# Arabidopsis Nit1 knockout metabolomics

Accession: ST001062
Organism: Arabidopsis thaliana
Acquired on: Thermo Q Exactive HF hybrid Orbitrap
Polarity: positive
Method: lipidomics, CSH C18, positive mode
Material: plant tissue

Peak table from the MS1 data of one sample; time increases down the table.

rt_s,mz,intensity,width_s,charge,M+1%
250,190.634,2.2e6,2,-,-
250,313.274,1.5e6,3,-,-
250,188.637,1.5e6,3,-,-
250,415.225,1.5e6,3,-,-
250,190.879,1.4e6,3,-,-
250,190.885,9.8e5,2,-,-
250,143.620,9.8e5,3,-,-
250,188.882,9.7e5,3,-,-
250,670.470,7.8e5,2,-,-
250,186.372,7.6e5,2,-,-
250,188.887,6.9e5,3,-,-
250,143.624,6.4e5,3,-,-
250,551.425,5.8e5,2,1,39
250,186.377,5.4e5,2,-,-
250,538.368,4.4e5,2,-,-
250,686.476,2.3e6,2,1,42
250,163.133,1.8e6,18,-,-
251,199.189,1.8e6,17,-,-
251,772.548,1.2e6,2,-,-
251,810.541,9.7e5,2,-,-
251,447.347,6.1e5,5,-,-
252,191.884,3.9e6,2,-,-
252,191.890,2.6e6,2,-,-
252,788.546,2.5e6,3,-,-
252,787.477,2.0e6,2,1,26
252,599.505,1.6e6,2,-,-
252,146.864,1.0e6,2,-,-
252,837.625,8.5e5,2,-,-
252,146.868,7.5e5,2,-,-
252,1030.718,6.7e5,2,-,-
252,337.274,2.7e6,3,-,-
252,307.227,2.6e6,2,-,-
252,731.511,1.0e6,2,-,-
253,798.564,9.0e5,2,-,-
254,780.946,3.3e6,3,-,-
254,304.212,1.6e6,5,-,-
255,195.642,3.1e6,3,-,-
255,125.000,1.6e6,3,-,-
255,457.389,8.6e5,2,-,-
256,961.589,2.4e6,2,-,-
